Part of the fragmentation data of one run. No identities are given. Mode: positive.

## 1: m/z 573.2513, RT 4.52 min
#M/Z,Abund
89.0606,0.074
186.9489,0.044
201.8690,0.052
241.0777,0.101
306.9803,0.049
307.8955,0.063
464.7868,0.058
485.2195,0.099
527.9863,0.060
573.2552,1.000

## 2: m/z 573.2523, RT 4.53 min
#M/Z,Abund
236.9879,0.063
396.1981,0.063
433.0853,0.061
499.9132,0.059
510.0014,0.057
545.9468,0.069
569.3130,0.069
570.2216,0.069
570.3046,0.073
573.2526,1.000

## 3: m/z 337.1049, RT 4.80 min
#M/Z,Abund
81.0690,0.112
123.0780,0.124
176.9754,0.167
195.0346,0.101
208.9145,0.167
279.0248,0.147
317.8944,0.124
318.8908,0.105
327.0448,0.105
337.1048,1.000

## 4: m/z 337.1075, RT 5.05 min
#M/Z,Abund
84.9589,0.730
115.0723,0.757
125.0248,0.784
169.9677,0.919
180.1001,0.892
192.8734,0.838
237.0398,0.784
276.0951,1.000
283.1716,0.838
332.0131,0.838

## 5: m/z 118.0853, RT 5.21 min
#M/Z,Abund
103.5224,0.134
118.0865,1.000

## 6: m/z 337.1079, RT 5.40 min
#M/Z,Abund
136.0564,0.091
230.0079,0.088
248.9672,0.091
281.9565,0.088
287.0023,0.099
306.3558,0.106
317.0749,0.088
318.8592,0.091
318.9508,0.091
337.1049,1.000

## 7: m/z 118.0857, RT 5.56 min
#M/Z,Abund
100.0236,0.126
118.0849,1.000

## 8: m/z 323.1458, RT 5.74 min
#M/Z,Abund
139.0777,0.062
140.8858,0.078
201.1632,0.056
218.9724,0.065
242.7815,0.062
258.1968,0.067
261.1138,0.065
261.9480,0.054
266.8551,0.054
323.1487,1.000

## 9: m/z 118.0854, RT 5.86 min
#M/Z,Abund
91.5171,0.095
105.5210,0.150
118.0834,1.000

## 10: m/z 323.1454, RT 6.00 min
#M/Z,Abund
132.8832,0.072
203.0333,0.075
233.9972,0.082
265.1276,0.042
287.0441,0.046
298.8386,0.078
321.1716,0.059
323.1498,1.000

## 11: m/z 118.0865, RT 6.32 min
#M/Z,Abund
118.0856,1.000

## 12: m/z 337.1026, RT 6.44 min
#M/Z,Abund
124.0732,0.164
125.1205,0.173
162.0012,0.126
266.0685,0.112
277.1367,0.131
290.9264,0.135
314.1781,0.131
317.9515,0.098
325.9231,0.122
337.1013,1.000

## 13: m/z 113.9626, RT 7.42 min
#M/Z,Abund
90.9461,0.218
108.9564,0.109
112.0122,0.052
113.9631,1.000

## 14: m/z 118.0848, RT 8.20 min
#M/Z,Abund
76.9358,0.106
110.9788,0.101
118.0865,1.000

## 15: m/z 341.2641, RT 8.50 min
#M/Z,Abund
123.0399,0.089
176.0339,0.089
211.1522,0.096
218.9338,0.111
237.0044,0.155
238.0977,0.188
252.1053,0.111
333.8586,0.100
334.3987,0.125
341.2685,1.000

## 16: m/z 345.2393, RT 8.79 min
#M/Z,Abund
93.0652,0.078
116.9816,0.094
171.0196,0.084
172.9891,0.078
174.9957,0.075
205.0427,0.123
275.1560,0.078
317.9565,0.078
322.9658,0.084
345.2390,1.000

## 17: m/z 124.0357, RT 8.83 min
#M/Z,Abund
84.0443,0.470
124.0373,1.000

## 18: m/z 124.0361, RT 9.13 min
#M/Z,Abund
82.9241,0.196
107.0633,0.228
113.9601,0.228
116.9674,0.228
124.0386,1.000

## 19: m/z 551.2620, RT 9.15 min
#M/Z,Abund
443.2700,0.044
449.2075,0.037
461.2404,0.042
463.2029,0.037
504.8202,0.032
524.2820,0.032
533.2495,0.037
534.2499,0.033
549.2487,0.063
551.2630,1.000

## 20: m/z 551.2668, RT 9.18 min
#M/Z,Abund
340.1637,0.051
369.1855,0.045
407.2212,0.057
432.5053,0.048
498.8053,0.049
510.0038,0.051
521.2523,0.055
534.2486,0.094
549.2390,0.103
551.2675,1.000

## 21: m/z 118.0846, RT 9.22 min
#M/Z,Abund
75.9246,0.123
115.9607,0.042
118.0843,1.000

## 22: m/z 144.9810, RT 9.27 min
#M/Z,Abund
84.9563,0.070
121.9652,1.000
124.0944,0.043
131.9592,0.256
144.9828,0.524

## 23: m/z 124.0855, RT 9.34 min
#M/Z,Abund
115.9651,0.123
124.0870,1.000

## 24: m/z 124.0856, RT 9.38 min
#M/Z,Abund
83.0592,0.075
84.9585,0.096
124.0863,1.000

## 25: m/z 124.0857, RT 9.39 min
#M/Z,Abund
79.0533,0.112
107.0609,0.076
124.0847,1.000

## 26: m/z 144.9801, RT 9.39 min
#M/Z,Abund
85.1011,0.069
86.0421,0.097
121.9657,1.000
128.1409,0.033
128.9489,0.057
129.0259,0.118
131.9611,0.045
144.9791,0.532

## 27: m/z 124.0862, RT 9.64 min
#M/Z,Abund
115.9679,0.065
124.0866,1.000

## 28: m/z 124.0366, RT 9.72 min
#M/Z,Abund
107.0543,0.154
115.9614,0.282
118.9482,0.192
121.9690,0.346
124.0336,1.000

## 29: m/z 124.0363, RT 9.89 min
#M/Z,Abund
83.0605,0.213
107.0593,0.195
124.0350,1.000

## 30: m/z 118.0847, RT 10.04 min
#M/Z,Abund
96.0159,0.041
107.9808,0.048
118.0865,1.000

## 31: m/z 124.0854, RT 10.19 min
#M/Z,Abund
79.0542,0.079
105.9402,0.047
124.0842,1.000

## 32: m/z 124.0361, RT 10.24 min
#M/Z,Abund
116.9714,0.255
120.0162,0.132
124.0332,1.000

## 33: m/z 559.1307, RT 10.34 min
#M/Z,Abund
99.0383,0.048
215.9855,0.040
237.9731,0.052
281.9204,0.037
283.0480,0.040
299.0670,0.039
373.0885,0.116
523.3142,0.047
557.3149,0.036
559.1297,1.000

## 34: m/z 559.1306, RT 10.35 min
#M/Z,Abund
211.0069,0.036
223.0651,0.029
224.0626,0.032
296.1989,0.028
323.8931,0.027
357.0731,0.032
373.0893,0.042
407.0284,0.028
550.5109,0.034
559.1308,1.000

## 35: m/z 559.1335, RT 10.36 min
#M/Z,Abund
225.0324,0.022
299.0842,0.035
301.1005,0.028
302.7946,0.025
371.1037,0.035
373.0945,0.059
430.9719,0.025
455.1861,0.043
554.5146,0.033
559.1312,1.000

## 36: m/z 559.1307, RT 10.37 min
#M/Z,Abund
113.0592,0.066
276.2509,0.069
299.0544,0.072
324.0887,0.064
360.8642,0.088
510.3191,0.080
528.9391,0.072
535.4875,0.110
557.0917,0.099
559.1314,1.000

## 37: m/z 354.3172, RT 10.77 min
#M/Z,Abund
77.0065,0.121
117.0733,0.205
119.0584,0.125
233.9121,0.121
295.2864,0.130
313.2932,0.393
331.3028,1.000
332.3047,0.142
333.2991,0.134
354.3185,0.686

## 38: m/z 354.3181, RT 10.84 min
#M/Z,Abund
99.0593,0.129
103.0595,0.141
131.0887,0.194
198.8627,0.145
311.2625,0.141
313.2971,0.298
331.3016,1.000
331.3349,0.157
332.3024,0.153
349.3127,0.185

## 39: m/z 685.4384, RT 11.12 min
#M/Z,Abund
207.0963,0.067
241.0894,0.102
294.0057,0.067
342.0195,0.078
353.2828,0.625
354.2877,0.187
439.2230,0.099
496.2601,0.099
604.7784,0.088
685.4405,1.000

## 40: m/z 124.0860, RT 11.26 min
#M/Z,Abund
123.0888,0.073
123.9631,0.127
124.0392,0.134
124.0863,1.000

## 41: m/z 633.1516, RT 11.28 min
#M/Z,Abund
173.9937,0.039
223.0609,0.054
226.0312,0.040
283.1550,0.039
297.0930,0.041
300.0573,0.039
358.0680,0.089
447.1297,0.076
472.7415,0.040
633.1522,1.000

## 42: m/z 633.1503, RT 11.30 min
#M/Z,Abund
181.0824,0.024
207.0289,0.042
225.0358,0.028
225.0573,0.024
299.0678,0.030
357.0729,0.036
361.0197,0.027
372.1007,0.055
373.0970,0.033
633.1493,1.000

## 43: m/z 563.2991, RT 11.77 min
#M/Z,Abund
126.1021,0.090
337.0438,0.087
378.1665,0.084
406.2464,0.087
420.2306,0.101
447.2102,0.129
448.2151,0.110
535.2624,0.087
535.2913,0.084
563.2988,1.000

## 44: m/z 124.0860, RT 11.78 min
#M/Z,Abund
83.0582,0.028
124.0848,1.000

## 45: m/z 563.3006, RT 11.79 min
#M/Z,Abund
296.2715,0.070
362.9778,0.076
434.2403,0.144
447.2024,0.095
447.2739,0.073
461.2321,0.083
479.8643,0.076
535.2572,0.092
560.5270,0.076
563.3022,1.000

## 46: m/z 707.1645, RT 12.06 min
#M/Z,Abund
182.8934,0.086
215.9953,0.100
223.0616,0.076
227.0391,0.086
299.0910,0.098
301.0897,0.072
343.1310,0.064
351.2215,0.067
705.1400,0.067
707.1703,1.000

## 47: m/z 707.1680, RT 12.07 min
#M/Z,Abund
226.0350,0.018
285.0358,0.016
299.0594,0.015
301.0613,0.025
355.0583,0.018
372.1004,0.022
373.0918,0.027
429.0953,0.024
447.1196,0.032
707.1677,1.000

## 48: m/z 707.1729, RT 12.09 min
#M/Z,Abund
214.9826,0.071
253.1044,0.075
300.0628,0.091
342.7831,0.071
356.9134,0.071
366.1210,0.075
404.7500,0.079
445.1263,0.075
641.1097,0.075
707.1693,1.000

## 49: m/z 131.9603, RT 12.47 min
#M/Z,Abund
83.0460,0.081
99.5097,0.109
108.6045,0.050
121.9667,1.000
131.9616,0.172

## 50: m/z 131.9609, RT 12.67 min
#M/Z,Abund
74.9390,0.129
91.9656,0.086
103.9554,0.082
104.0337,0.120
115.9637,0.099
120.9625,0.103
121.9408,0.052
121.9638,1.000
131.9610,0.197

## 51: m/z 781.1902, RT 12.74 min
#M/Z,Abund
123.0419,0.051
268.9919,0.058
281.0508,0.100
299.0592,0.103
355.0652,0.067
356.0695,0.098
357.0645,0.058
371.0922,0.087
446.1161,0.056
781.1876,1.000

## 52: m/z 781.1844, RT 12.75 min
#M/Z,Abund
223.0654,0.043
299.0592,0.030
356.0758,0.054
371.1005,0.048
372.0978,0.042
373.0974,0.045
374.1011,0.060
429.0849,0.039
447.1193,0.035
781.1847,1.000

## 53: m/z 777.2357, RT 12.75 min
#M/Z,Abund
223.0634,1.000
225.0424,0.304
281.0471,0.498
299.0594,0.669
355.0680,0.423
356.0679,0.445
371.1011,0.917
372.1002,0.493
429.0876,0.348
445.1180,0.524

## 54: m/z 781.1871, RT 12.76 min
#M/Z,Abund
299.0673,0.082
355.0613,0.058
356.0705,0.039
357.0646,0.074
358.0592,0.034
372.1014,0.083
373.0876,0.039
447.1153,0.038
505.1028,0.039
781.1851,1.000

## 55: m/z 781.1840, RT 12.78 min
#M/Z,Abund
173.9896,0.105
217.1905,0.118
220.1174,0.139
225.0381,0.118
375.3596,0.113
447.0840,0.105
448.0128,0.109
549.6265,0.105
567.7528,0.109
781.1864,1.000

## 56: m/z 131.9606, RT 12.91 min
#M/Z,Abund
121.9648,1.000
131.9597,0.138

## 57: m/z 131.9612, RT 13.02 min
#M/Z,Abund
101.0121,0.217
115.0791,0.085
121.9671,1.000
131.9580,0.157

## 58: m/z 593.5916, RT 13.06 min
#M/Z,Abund
190.9012,0.096
197.0766,0.154
309.3186,0.231
310.3091,1.000
310.3382,0.280
311.3104,0.225
312.3139,0.091
327.3326,0.308
431.2165,0.099
593.6002,0.333

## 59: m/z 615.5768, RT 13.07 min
#M/Z,Abund
152.0134,0.126
152.0325,0.108
265.0957,0.126
275.8646,0.126
277.1391,0.130
352.1690,0.188
419.2754,0.148
557.4713,0.103
613.5206,0.117
615.5844,1.000

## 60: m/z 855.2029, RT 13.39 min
#M/Z,Abund
149.0442,0.192
267.0023,0.167
299.0600,0.281
355.0694,0.343
356.0700,0.224
361.0250,0.189
372.0960,0.256
373.0952,0.189
445.1233,0.162
855.2011,1.000

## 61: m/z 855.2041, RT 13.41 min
#M/Z,Abund
225.0434,0.138
285.0069,0.140
299.0565,0.143
355.0697,0.128
357.0712,0.195
371.0997,0.167
372.0996,0.183
373.0951,0.185
447.1208,0.173
855.2039,1.000

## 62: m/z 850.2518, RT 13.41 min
#M/Z,Abund
223.0627,0.704
225.0418,0.598
285.0027,0.352
299.0594,0.699
355.0692,1.000
359.0276,0.427
371.0972,0.457
372.1005,0.442
429.0891,0.457
445.1134,0.342

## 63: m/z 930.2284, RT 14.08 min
#M/Z,Abund
286.0120,0.217
300.0631,0.145
355.0721,0.461
356.0628,0.159
357.0662,0.196
371.1013,0.353
372.1040,0.437
373.1023,0.271
431.0787,0.164
930.2252,1.000

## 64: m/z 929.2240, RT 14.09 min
#M/Z,Abund
223.0602,0.106
285.0132,0.130
299.0601,0.157
355.0679,0.168
371.1007,0.322
372.1005,0.291
373.0979,0.123
445.1187,0.153
447.1187,0.165
929.2208,1.000

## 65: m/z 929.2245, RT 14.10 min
#M/Z,Abund
285.0123,0.143
299.0616,0.198
355.0718,0.170
356.0718,0.255
371.1048,0.260
373.0919,0.207
430.0911,0.184
445.1185,0.221
447.1270,0.143
929.2242,1.000

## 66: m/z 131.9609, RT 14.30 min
#M/Z,Abund
90.9356,0.061
91.0071,0.080
103.9548,0.076
115.9669,0.107
121.9664,1.000
131.9605,0.116

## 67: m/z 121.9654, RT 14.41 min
#M/Z,Abund
98.9661,0.014
121.9660,1.000

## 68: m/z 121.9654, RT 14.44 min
#M/Z,Abund
121.0775,0.015
121.9656,1.000
122.1104,0.015

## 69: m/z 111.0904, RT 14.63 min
#M/Z,Abund
79.9981,0.086
82.9360,0.075
86.9395,0.077
88.0047,0.405
89.0030,0.203
97.0080,1.000
98.0043,0.122
106.0143,0.398
109.0179,0.055
111.0920,0.768

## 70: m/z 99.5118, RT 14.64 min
#M/Z,Abund
78.9985,0.057
88.0034,0.849
88.9998,0.091
97.0086,1.000
97.0399,0.067
98.0047,0.205

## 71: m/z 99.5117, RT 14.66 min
#M/Z,Abund
74.9370,0.032
79.0000,0.106
79.9978,0.058
83.9989,0.026
88.0039,0.686
89.0015,0.242
94.0002,0.031
95.9511,0.025
97.0084,1.000
98.0072,0.691

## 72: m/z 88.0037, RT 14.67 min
#M/Z,Abund
74.9319,0.971
74.9987,0.743
83.9976,1.000
88.0038,0.914

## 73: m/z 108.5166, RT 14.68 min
#M/Z,Abund
78.9976,0.153
86.0114,0.079
87.0041,0.203
88.0044,0.308
91.9392,0.055
96.0039,0.129
97.0093,0.118
98.0122,1.000
98.9495,0.084
106.0145,0.068

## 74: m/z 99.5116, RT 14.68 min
#M/Z,Abund
78.9974,0.065
83.0567,0.023
83.9933,0.064
84.9930,0.022
87.0038,0.044
88.0037,0.632
89.0021,0.224
97.0087,1.000
98.0077,0.166

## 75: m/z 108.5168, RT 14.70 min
#M/Z,Abund
74.9367,0.046
77.9956,0.097
84.0010,0.044
87.0036,1.000
95.0057,0.044
96.0072,0.290
97.0100,0.151
98.0154,0.159
105.0110,0.061
107.0093,0.046

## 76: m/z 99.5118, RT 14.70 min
#M/Z,Abund
78.9968,0.136
79.9965,0.138
87.0032,0.533
88.0047,1.000
88.9986,0.198
90.9468,0.257
96.0069,0.220
97.0088,0.818
97.0382,0.097
98.0066,0.719

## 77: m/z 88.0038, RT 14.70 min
#M/Z,Abund
77.0003,0.150
77.9977,1.000
85.0066,0.428
86.0099,0.165
88.0066,0.263

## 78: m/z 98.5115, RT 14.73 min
#M/Z,Abund
77.9966,0.069
82.9958,0.023
87.0037,1.000
88.0029,0.044
96.0085,0.579
96.0324,0.025
97.0076,0.163

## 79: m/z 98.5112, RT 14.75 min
#M/Z,Abund
77.9964,0.211
78.9986,0.047
82.9975,0.115
86.0020,0.068
87.0035,1.000
88.0041,0.099
88.0242,0.058
90.9455,0.092
96.0091,0.856
97.0090,0.257

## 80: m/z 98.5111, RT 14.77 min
#M/Z,Abund
77.9989,0.171
78.9975,0.054
79.0176,0.037
86.9383,0.035
87.0034,1.000
88.0022,0.137
88.0228,0.040
96.0101,0.675
96.0830,0.037
97.0087,0.105

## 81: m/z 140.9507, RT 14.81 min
#M/Z,Abund
88.9314,0.167
90.9439,0.250
100.9397,0.130
112.9547,0.149
113.9627,0.130
116.9852,0.116
120.9361,0.105
129.9518,0.145
131.9761,0.203
140.9508,1.000

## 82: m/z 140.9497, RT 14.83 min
#M/Z,Abund
74.9486,0.080
91.9521,0.070
98.9744,0.085
99.0285,0.124
113.9638,0.214
116.9683,0.095
116.9857,0.098
118.9444,0.116
136.9516,0.067
140.9506,1.000

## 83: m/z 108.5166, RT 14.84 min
#M/Z,Abund
77.9990,0.211
82.9946,0.084
86.0054,0.112
87.0037,1.000
90.9438,0.067
96.0086,0.509
97.0007,0.047
97.0270,0.176
99.9476,0.096
106.0333,0.148

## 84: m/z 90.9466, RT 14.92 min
#M/Z,Abund
74.9325,0.108
78.0374,0.092
79.0242,0.159
79.9990,0.123
87.0035,1.000
88.0018,0.728
88.0225,0.574
89.0029,0.441
90.9469,0.292

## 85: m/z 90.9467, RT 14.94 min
#M/Z,Abund
77.9980,0.106
78.9983,0.123
79.0178,0.106
79.9956,0.049
82.9972,0.076
87.0031,1.000
88.0038,0.663
88.0223,0.274
89.0013,0.211
90.9466,0.094

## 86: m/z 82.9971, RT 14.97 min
#M/Z,Abund
77.9974,1.000
82.9962,0.416

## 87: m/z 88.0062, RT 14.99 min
#M/Z,Abund
74.9364,0.107
77.0012,0.289
77.9973,1.000
79.0002,0.137
81.9391,0.183
86.0057,0.218
88.0025,0.447

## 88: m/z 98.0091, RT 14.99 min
#M/Z,Abund
77.9981,0.237
78.0382,0.040
81.9372,0.035
82.9401,0.071
86.0030,0.067
87.0042,1.000
88.0033,0.089
90.9463,0.166
92.9478,0.060
96.0099,0.337

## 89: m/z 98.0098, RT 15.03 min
#M/Z,Abund
77.0017,0.072
77.9979,0.328
81.9374,0.059
87.0033,1.000
90.9394,0.041
90.9533,0.041
96.0078,0.395

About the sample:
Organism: Citrus sinensis
MS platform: maXis 4G
Study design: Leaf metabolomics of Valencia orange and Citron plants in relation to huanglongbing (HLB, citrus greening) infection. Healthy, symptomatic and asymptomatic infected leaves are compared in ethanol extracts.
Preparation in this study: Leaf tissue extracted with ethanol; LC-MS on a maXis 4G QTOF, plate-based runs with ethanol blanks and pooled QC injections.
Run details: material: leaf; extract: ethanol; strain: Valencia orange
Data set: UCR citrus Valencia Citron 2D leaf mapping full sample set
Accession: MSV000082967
